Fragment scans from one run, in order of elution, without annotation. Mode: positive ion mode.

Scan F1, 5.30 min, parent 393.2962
# big peaks (> 30 %)
391.2803
# mid-size peaks (5–30 %)
149.0215 / 279.1573
# small peaks (≤ 5 %)
167.0329 / 280.1652

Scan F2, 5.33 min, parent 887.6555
# big peaks (> 30 %)
775.5277 / 776.5303 / 887.6600
# mid-size peaks (5–30 %)
421.1415 / 439.1478 / 533.2757 / 551.2773 / 589.3409 / 645.3852 / 663.4067 / 719.4496
# small peaks (≤ 5 %)
440.1467 / 477.2050 / 506.3254 / 508.2637 / 552.2961 / 588.5519 / 607.3191 / 617.4093 / 646.3915 / 665.3842 / 884.5653

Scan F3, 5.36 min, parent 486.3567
# big peaks (> 30 %)
486.3556
# mid-size peaks (5–30 %)
374.2314 / 375.2336
# small peaks (≤ 5 %)
244.0970 / 262.1068 / 376.2296

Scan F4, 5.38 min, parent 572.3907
# big peaks (> 30 %)
572.3887
# mid-size peaks (5–30 %)
175.1322 / 202.1246 / 220.1393 / 248.1274 / 249.1288 / 266.1359 / 288.1177 / 348.1311 / 400.2504 / 460.2629 / 461.2831 / 512.3729 / 569.3384
# small peaks (≤ 5 %)
317.1807

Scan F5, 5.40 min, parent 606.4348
# big peaks (> 30 %)
276.1639 / 494.3070 / 606.4341
# mid-size peaks (5–30 %)
190.1330 / 217.1190 / 235.1326 / 258.1460 / 277.1769 / 294.1717 / 298.1170 / 322.1615 / 336.1745 / 364.2476 / 365.2333 / 382.1844 / 392.2363 / 396.3494 / 406.2842 / 434.2876 / 435.3015 / 495.3336 / 603.3823

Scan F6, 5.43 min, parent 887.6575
# big peaks (> 30 %)
663.4031 / 775.5342 / 887.6569
# mid-size peaks (5–30 %)
533.2655 / 551.2713 / 602.5840 / 608.3829 / 646.4101 / 664.4151 / 776.5312 / 777.5253
# small peaks (≤ 5 %)
421.1469 / 439.1614 / 505.2957 / 552.2689 / 645.3890 / 665.4092

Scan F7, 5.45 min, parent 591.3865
# big peaks (> 30 %)
591.3875
# mid-size peaks (5–30 %)
479.2631
# small peaks (≤ 5 %)
167.0672 / 193.0532 / 211.0575 / 213.0833 / 309.1305 / 367.1263 / 405.2065 / 419.2320 / 421.2494 / 423.1990 / 480.2615 / 481.2801 / 482.2797 / 531.3637 / 533.3808 / 534.3869 / 535.3173 / 536.3230 / 588.4374 / 589.4150

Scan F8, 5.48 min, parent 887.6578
# big peaks (> 30 %)
775.5301 / 887.6570
# mid-size peaks (5–30 %)
533.2625 / 551.2802 / 552.2800 / 663.4067 / 664.4086 / 776.5357
# small peaks (≤ 5 %)
421.1381 / 439.1574 / 534.2822 / 589.3173 / 645.3997 / 646.3837 / 665.4152 / 701.4453 / 719.4568 / 720.4655 / 777.5334 / 778.5358 / 831.5295 / 885.5474

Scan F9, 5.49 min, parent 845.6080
# big peaks (> 30 %)
845.6110
# mid-size peaks (5–30 %)
279.0885 / 280.0918 / 317.1728 / 391.2777 / 561.3428 / 562.3339 / 619.3818 / 622.3636 / 673.4560 / 674.4723 / 730.5179 / 731.5184 / 733.4891 / 734.5022 / 773.5795 / 785.5895 / 786.6019 / 808.0139 / 815.5687 / 842.6487 / 843.6522

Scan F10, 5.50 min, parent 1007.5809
# big peaks (> 30 %)
939.5914 / 940.5959
# mid-size peaks (5–30 %)
631.3892 / 639.4034 / 937.5865 / 941.6059
# small peaks (≤ 5 %)
259.1794 / 323.1659 / 661.4050 / 941.3756 / 942.6010

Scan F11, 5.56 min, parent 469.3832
# big peaks (> 30 %)
469.3836
# mid-size peaks (5–30 %)
225.0720 / 466.5345
# small peaks (≤ 5 %)
467.3696

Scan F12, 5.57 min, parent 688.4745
# big peaks (> 30 %)
688.4746
# mid-size peaks (5–30 %)
205.0905 / 251.0940 / 269.1066 / 290.1383 / 308.1455 / 325.1720 / 404.2071 / 407.1600 / 516.3309 / 519.2929 / 571.3876 / 574.3257 / 576.3583 / 577.3500 / 626.4345 / 628.4530 / 629.4513 / 631.4170 / 632.4298 / 686.4534
# small peaks (≤ 5 %)
233.0829

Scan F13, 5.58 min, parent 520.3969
# big peaks (> 30 %)
250.1460 / 296.1489 / 408.2716 / 520.3978
# mid-size peaks (5–30 %)
149.0970 / 163.1064 / 190.1227 / 191.1085 / 208.1311 / 232.1340 / 251.1460 / 278.1421 / 279.1416 / 297.1468 / 362.2752 / 409.2791
# small peaks (≤ 5 %)
145.0955 / 148.0887 / 181.1192 / 209.1179 / 237.1162 / 518.3243

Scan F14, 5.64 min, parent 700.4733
# big peaks (> 30 %)
700.4745
# mid-size peaks (5–30 %)
256.1323 / 274.1440 / 302.1440 / 320.1544 / 321.1512 / 416.2034 / 528.3259 / 529.3370 / 588.3562 / 640.4547 / 641.4586
# small peaks (≤ 5 %)
246.1486 / 247.1484 / 275.1494 / 417.2064 / 445.2460 / 472.2689 / 484.3372 / 501.3144 / 589.3515 / 642.4548

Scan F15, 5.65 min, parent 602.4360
# big peaks (> 30 %)
488.2904 / 493.2766 / 600.4260 / 602.4376
# mid-size peaks (5–30 %)
207.0631 / 225.0799 / 281.1392 / 305.1430 / 376.1730 / 378.1969 / 381.1445 / 411.2614 / 433.2613 / 489.3041 / 490.3066 / 491.3025 / 492.3202 / 545.3868 / 546.3735

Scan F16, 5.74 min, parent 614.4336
# big peaks (> 30 %)
614.4409
# mid-size peaks (5–30 %)
390.1916 / 391.1934 / 502.3111 / 503.3240 / 512.4292 / 609.4457
# small peaks (≤ 5 %)
558.3703 / 612.4335

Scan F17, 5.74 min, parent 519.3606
# big peaks (> 30 %)
519.3639
# mid-size peaks (5–30 %)
407.2422 / 517.3905

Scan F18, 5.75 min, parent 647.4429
# big peaks (> 30 %)
647.4525
# mid-size peaks (5–30 %)
316.1784 / 423.1925 / 517.3068 / 535.3213 / 536.3329 / 645.4478
# small peaks (≤ 5 %)
405.1982

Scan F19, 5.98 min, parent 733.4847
# big peaks (> 30 %)
279.0899 / 673.4604 / 733.4871
# mid-size peaks (5–30 %)
205.0928 / 261.0857 / 280.0864 / 297.1043 / 325.1722 / 347.2249 / 353.1535 / 391.2024 / 449.2184 / 488.2747 / 561.3447 / 562.3588 / 621.3572 / 622.3633 / 623.3638 / 674.4717 / 675.4744 / 730.5231 / 731.5170

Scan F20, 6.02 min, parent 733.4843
# big peaks (> 30 %)
279.0872 / 673.4556 / 733.4785
# mid-size peaks (5–30 %)
215.0729 / 239.1024 / 251.0967 / 261.0711 / 294.1282 / 297.0979 / 298.0944 / 307.1534 / 353.1441 / 361.2336 / 391.2901 / 561.3392 / 562.3344 / 621.3618 / 622.3559 / 674.4639 / 675.4670 / 730.5034 / 731.5246

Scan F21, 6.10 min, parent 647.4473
# big peaks (> 30 %)
535.3199 / 647.4481
# mid-size peaks (5–30 %)
213.0777 / 423.2010 / 536.3300 / 537.3350
# small peaks (≤ 5 %)
185.0962 / 215.1046 / 344.8290 / 349.1187 / 363.1797 / 365.1999 / 378.2328 / 406.2016 / 424.1954 / 477.3219 / 479.2610 / 535.5403 / 538.3292 / 589.4400 / 591.3988 / 603.8220

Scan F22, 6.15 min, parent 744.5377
# big peaks (> 30 %)
251.0941 / 269.1047 / 460.2585 / 572.3911 / 575.3495 / 630.3956 / 684.5148 / 687.4791 / 742.5297 / 744.5399
# mid-size peaks (5–30 %)
205.0864 / 290.1445 / 308.1410 / 403.2064 / 494.3920 / 515.3380 / 573.3967 / 632.4131 / 635.3876 / 682.5204 / 685.5224 / 688.4860

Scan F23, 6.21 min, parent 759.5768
# big peaks (> 30 %)
647.4437 / 759.5720
# mid-size peaks (5–30 %)
405.1866 / 423.1967 / 535.3147 / 536.3189 / 648.4495
# small peaks (≤ 5 %)
226.9545 / 424.2018 / 725.0930

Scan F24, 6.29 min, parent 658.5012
# big peaks (> 30 %)
225.0768 / 377.1943 / 489.3152 / 546.3788 / 549.3374 / 601.4435 / 658.4995
# mid-size peaks (5–30 %)
161.0607 / 179.0714 / 207.0710 / 322.1252 / 378.1970 / 432.2317 / 434.2470 / 437.2094 / 490.3162 / 547.3848 / 550.3441 / 602.4427 / 656.4857
# small peaks (≤ 5 %)
325.0831 / 548.3873

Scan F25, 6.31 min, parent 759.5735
# big peaks (> 30 %)
320.1497 / 472.2638 / 584.3879 / 696.5059 / 756.5357 / 757.5427 / 759.5732
# mid-size peaks (5–30 %)
256.1334 / 274.1332 / 302.1367 / 317.1636 / 423.1930 / 473.2666 / 517.3149 / 535.3155 / 536.3358 / 585.3833 / 644.4098 / 645.4183 / 647.4520 / 648.4576 / 697.5261

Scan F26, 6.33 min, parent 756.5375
# big peaks (> 30 %)
320.1501 / 584.3889 / 756.5342
# mid-size peaks (5–30 %)
228.1399 / 256.1369 / 274.1441 / 302.1516 / 317.1805 / 321.1474 / 360.1416 / 472.2555 / 473.2661 / 532.2750 / 535.3137 / 564.1145 / 585.3893 / 644.4091 / 645.4108 / 647.4337 / 648.4461 / 696.5126 / 697.5172

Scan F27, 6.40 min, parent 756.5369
# big peaks (> 30 %)
535.3248 / 647.4478 / 756.5389
# mid-size peaks (5–30 %)
150.1280 / 256.1305 / 274.1415 / 292.1565 / 302.1435 / 320.1523 / 405.1939 / 423.1997 / 472.2617 / 473.2707 / 532.2946 / 584.3929 / 585.3936 / 644.4119 / 648.4506 / 696.5178 / 697.5255
# small peaks (≤ 5 %)
420.1727 / 501.3222

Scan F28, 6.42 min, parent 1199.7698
# big peaks (> 30 %)
1199.7703
# mid-size peaks (5–30 %)
921.5768
# small peaks (≤ 5 %)
138.8220 / 219.1728 / 415.1552 / 563.2260 / 565.2429 / 619.2792 / 620.3098 / 621.2964 / 681.4213 / 730.2975 / 899.5942 / 900.5871 / 901.5943 / 922.5789 / 923.5884 / 946.5252 / 1096.6027 / 1103.7704 / 1116.1123 / 1197.8381

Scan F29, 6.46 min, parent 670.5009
# big peaks (> 30 %)
558.3783 / 670.5027
# mid-size peaks (5–30 %)
334.1285 / 446.2491 / 559.3846
# small peaks (≤ 5 %)
335.1273 / 428.2345 / 429.2510 / 447.2526 / 448.2717 / 560.3885 / 668.5448

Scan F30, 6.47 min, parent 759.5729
# big peaks (> 30 %)
647.4442 / 756.5294 / 757.5336 / 759.5770
# mid-size peaks (5–30 %)
423.2032 / 472.2564 / 517.3029 / 535.3298 / 536.3320 / 584.3941 / 648.4526 / 649.4635 / 757.0346 / 758.0378

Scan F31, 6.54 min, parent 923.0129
# big peaks (> 30 %)
321.9310 / 453.9433 / 545.9492 / 677.9738 / 789.9879 / 923.0045
# mid-size peaks (5–30 %)
299.9291 / 319.9319 / 433.9552 / 454.9308 / 533.3878 / 543.9663 / 563.9744 / 565.9648 / 566.9510 / 657.9620 / 678.9666 / 790.9941 / 920.9089

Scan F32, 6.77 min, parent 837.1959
# big peaks (> 30 %)
837.1961
# mid-size peaks (5–30 %)
226.9457 / 267.0088 / 281.0472 / 299.0683 / 300.0618 / 355.0715 / 357.0579 / 359.1077
# small peaks (≤ 5 %)
269.0008 / 346.9714 / 400.9888

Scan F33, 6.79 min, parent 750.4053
# big peaks (> 30 %)
709.3779 / 710.3833 / 711.3847
# mid-size peaks (5–30 %)
387.2036 / 653.3254 / 693.3475 / 694.3494 / 695.3434 / 712.3876
# small peaks (≤ 5 %)
315.0446 / 317.0325 / 442.2805 / 449.1166 / 488.1692 / 521.2275 / 637.2887 / 654.2993 / 677.3214 / 678.3252 / 696.3447

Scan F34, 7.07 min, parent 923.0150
# big peaks (> 30 %)
677.9789 / 789.9919 / 923.0140
# mid-size peaks (5–30 %)
229.9403 / 247.9394 / 319.9475 / 321.9309 / 431.9560 / 433.9427 / 452.0041 / 453.9642 / 454.9249 / 565.9590 / 675.9725 / 678.9549

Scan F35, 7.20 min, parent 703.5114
# big peaks (> 30 %)
591.3881 / 703.5095
# mid-size peaks (5–30 %)
479.2591 / 592.3852 / 593.4023
# small peaks (≤ 5 %)
158.9724 / 202.1055 / 226.9553 / 286.1355 / 304.1555 / 305.1773 / 322.1615 / 335.2132 / 349.1488 / 367.1356 / 391.2763 / 392.2975 / 461.2474 / 462.2802 / 480.2618 / 612.3399 / 647.4428

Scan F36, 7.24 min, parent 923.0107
# big peaks (> 30 %)
677.9680 / 789.9846 / 790.9969 / 923.0080
# mid-size peaks (5–30 %)
249.8961 / 268.9383 / 299.9360 / 319.9275 / 321.9307 / 453.9367 / 454.9512 / 543.9436 / 545.9576 / 563.9774 / 565.9637 / 675.9508 / 678.9794 / 809.0071

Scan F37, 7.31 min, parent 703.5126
# big peaks (> 30 %)
591.3871 / 703.5122
# mid-size peaks (5–30 %)
245.1262 / 276.1580 / 286.1415 / 304.1557 / 322.1643 / 350.1558 / 367.1485 / 434.2959 / 435.3096 / 462.2859 / 479.2592 / 480.3195 / 579.9729 / 592.3862
# small peaks (≤ 5 %)
190.1237 / 287.1464 / 351.1723 / 537.4006 / 600.7551

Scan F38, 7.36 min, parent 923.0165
# big peaks (> 30 %)
321.9300 / 565.9621 / 677.9767 / 789.9841 / 923.0158
# mid-size peaks (5–30 %)
259.9518 / 339.9417 / 341.9347 / 411.9448 / 431.9442 / 433.9459 / 451.9540 / 453.9324 / 474.9558 / 563.9545 / 596.8866 / 675.9628 / 678.9777 / 723.1364 / 790.9894 / 791.4991 / 920.6822

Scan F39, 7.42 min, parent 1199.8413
# big peaks (> 30 %)
537.3943 / 538.3972 / 685.4350
# mid-size peaks (5–30 %)
539.3945 / 686.4400
# small peaks (≤ 5 %)
687.4465

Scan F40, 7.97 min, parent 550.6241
# big peaks (> 30 %)
550.6259
# small peaks (≤ 5 %)
298.3615

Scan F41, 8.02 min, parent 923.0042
# big peaks (> 30 %)
565.9614 / 677.9811 / 789.9853 / 791.0051 / 923.0145
# mid-size peaks (5–30 %)
158.9590 / 247.9286 / 310.9278 / 321.9243 / 340.9360 / 431.9380 / 433.9480 / 451.9543 / 454.9168 / 543.9462 / 545.9510 / 554.1514 / 566.9384 / 655.9980 / 657.9745 / 675.9748 / 678.9805

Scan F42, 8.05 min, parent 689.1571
# big peaks (> 30 %)
689.1576
# mid-size peaks (5–30 %)
241.0973 / 325.9991 / 343.0077 / 357.0733 / 361.0217 / 435.4819 / 686.4274
# small peaks (≤ 5 %)
359.0490

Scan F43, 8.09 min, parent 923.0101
# big peaks (> 30 %)
321.9176 / 433.9581 / 545.9482 / 565.9546 / 677.9742 / 789.9840 / 791.0024 / 923.0071
# mid-size peaks (5–30 %)
250.9049 / 319.9331 / 341.9272 / 413.9396 / 431.9507 / 453.9511 / 546.9512 / 566.9487 / 657.9791

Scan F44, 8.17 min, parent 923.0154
# big peaks (> 30 %)
565.9581 / 677.9774 / 789.9894 / 923.0170
# mid-size peaks (5–30 %)
238.9694 / 299.9167 / 321.9297 / 339.9441 / 341.9230 / 453.9542 / 454.9415 / 470.9517 / 543.9692 / 545.9546 / 566.9818 / 615.4370 / 655.9613 / 657.9715 / 668.6633 / 675.9860 / 790.9887 / 846.7347

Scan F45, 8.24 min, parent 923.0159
# big peaks (> 30 %)
677.9828 / 789.9902 / 923.0172
# mid-size peaks (5–30 %)
158.9726 / 250.9204 / 321.9411 / 329.9943 / 399.1852 / 433.9436 / 453.9439 / 545.9432 / 563.9611 / 565.9615 / 678.9890 / 769.9706 / 790.9878 / 898.9147

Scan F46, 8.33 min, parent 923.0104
# big peaks (> 30 %)
565.9670 / 677.9714 / 789.9908 / 923.0067
# mid-size peaks (5–30 %)
216.9312 / 229.9327 / 250.9226 / 319.9278 / 339.9368 / 342.9367 / 360.9284 / 433.9473 / 453.9466 / 545.9451 / 678.9694 / 698.9604

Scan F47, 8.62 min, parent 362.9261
# big peaks (> 30 %)
158.9615
# mid-size peaks (5–30 %)
226.9524

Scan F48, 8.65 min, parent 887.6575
# big peaks (> 30 %)
887.6603
# mid-size peaks (5–30 %)
226.9531 / 421.1421 / 439.1475 / 533.2747 / 551.2764 / 663.4150 / 664.4070 / 775.5305 / 776.5355 / 777.5491
# small peaks (≤ 5 %)
158.9684 / 200.9491 / 645.4058

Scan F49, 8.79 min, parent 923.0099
# big peaks (> 30 %)
565.9616 / 677.9765 / 789.9839 / 923.0165
# mid-size peaks (5–30 %)
250.9079 / 319.9360 / 321.9281 / 339.0064 / 341.9398 / 413.9345 / 431.9392 / 433.9448 / 453.9465 / 454.9346 / 543.9615 / 545.9543 / 563.9621 / 566.9487 / 657.9766 / 675.9744 / 678.9707 / 791.0013

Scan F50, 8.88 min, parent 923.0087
# big peaks (> 30 %)
321.9288 / 565.9615 / 677.9786 / 789.9841 / 923.0116
# mid-size peaks (5–30 %)
250.9127 / 319.9306 / 339.9427 / 341.9327 / 413.9287 / 433.9446 / 451.9560 / 453.9495 / 543.9480 / 545.9612 / 566.9517 / 655.9706 / 657.9734 / 675.9781 / 678.9741 / 790.9922 / 807.9951

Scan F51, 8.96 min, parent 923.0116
# big peaks (> 30 %)
565.9624 / 677.9760 / 789.9876 / 923.0131
# mid-size peaks (5–30 %)
247.9356 / 250.9140 / 319.9319 / 321.9253 / 341.9374 / 342.9231 / 431.9453 / 433.9406 / 451.9606 / 453.9502 / 543.9590 / 545.9576 / 563.9644 / 566.9551 / 657.9714 / 675.9825 / 678.9712 / 790.9995

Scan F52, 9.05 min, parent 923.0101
# big peaks (> 30 %)
565.9590 / 677.9762 / 789.9882 / 923.0093
# mid-size peaks (5–30 %)
250.9100 / 299.9268 / 319.9342 / 321.9301 / 339.9416 / 341.9319 / 431.9444 / 433.9388 / 451.9510 / 453.9501 / 454.9315 / 543.9578 / 545.9553 / 566.9459 / 657.9637 / 675.9814 / 678.9715 / 790.9927

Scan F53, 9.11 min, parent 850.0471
# big peaks (> 30 %)
807.9957
# mid-size peaks (5–30 %)
155.9725 / 299.9283 / 391.9525 / 432.9313 / 523.9391 / 543.9678 / 655.9774 / 675.9831 / 809.0035 / 809.9997

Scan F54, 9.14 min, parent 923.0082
# big peaks (> 30 %)
565.9551 / 677.9734 / 789.9817 / 923.0071
# mid-size peaks (5–30 %)
247.9340 / 319.9297 / 321.9294 / 339.9343 / 431.9448 / 433.9387 / 451.9535 / 453.9450 / 454.9275 / 543.9537 / 545.9498 / 563.9669 / 566.9530 / 657.9642 / 675.9644 / 678.9675 / 790.9900 / 808.0028

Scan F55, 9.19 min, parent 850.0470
# big peaks (> 30 %)
808.0030
# mid-size peaks (5–30 %)
267.0143 / 299.9369 / 319.9333 / 411.9292 / 451.9578 / 471.9639 / 543.9711 / 563.9638 / 586.7141 / 635.9698 / 655.9686 / 676.0032 / 695.9532 / 809.0092

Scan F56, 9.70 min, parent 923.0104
# big peaks (> 30 %)
565.9593 / 677.9731 / 789.9858 / 923.0114
# mid-size peaks (5–30 %)
248.9184 / 319.9316 / 321.9302 / 339.9373 / 341.9382 / 411.9346 / 431.9441 / 433.9407 / 451.9494 / 453.9465 / 454.9382 / 545.9548 / 655.9832 / 657.9688 / 675.9779 / 678.9716 / 769.9845 / 790.9860

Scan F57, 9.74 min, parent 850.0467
# big peaks (> 30 %)
807.9980
# mid-size peaks (5–30 %)
339.9268 / 523.9564 / 563.9578 / 655.9713 / 675.9673 / 676.9730 / 690.2957 / 695.9879 / 809.0101
# small peaks (≤ 5 %)
299.9290 / 359.9448

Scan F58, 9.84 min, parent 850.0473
# big peaks (> 30 %)
807.9991
# mid-size peaks (5–30 %)
319.9320 / 320.9129 / 339.9270 / 359.9503 / 456.2354 / 471.9566 / 523.9512 / 543.9536 / 563.9565 / 635.9720 / 655.9657 / 675.9790 / 676.9844 / 696.0013 / 808.9922 / 809.9932 / 811.0087

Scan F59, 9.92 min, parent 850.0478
# big peaks (> 30 %)
807.9999
# mid-size peaks (5–30 %)
339.9334 / 471.9506 / 481.9829 / 523.9370 / 543.9582 / 563.9625 / 655.9617 / 675.9888 / 808.9995
# small peaks (≤ 5 %)
431.9451 / 451.9610 / 564.9501 / 635.9808 / 695.9590 / 810.0300

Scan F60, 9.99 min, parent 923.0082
# big peaks (> 30 %)
565.9607 / 677.9751 / 789.9892 / 923.0112
# mid-size peaks (5–30 %)
250.9104 / 319.9349 / 321.9329 / 341.9368 / 411.9436 / 431.9407 / 433.9408 / 451.9572 / 453.9504 / 454.9393 / 543.9592 / 545.9510 / 563.9598 / 566.9549 / 657.9719 / 678.9782 / 790.9952 / 808.0016

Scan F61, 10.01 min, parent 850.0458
# big peaks (> 30 %)
808.0006
# mid-size peaks (5–30 %)
451.9570 / 523.9617 / 543.9650 / 585.4480 / 617.6839 / 657.3402 / 675.9697 / 676.9937 / 809.0088 / 810.0098
# small peaks (≤ 5 %)
693.9932

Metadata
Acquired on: micrOTOF-Q II
Run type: blank
Study: Tomato Plant 3D Swabs with controls
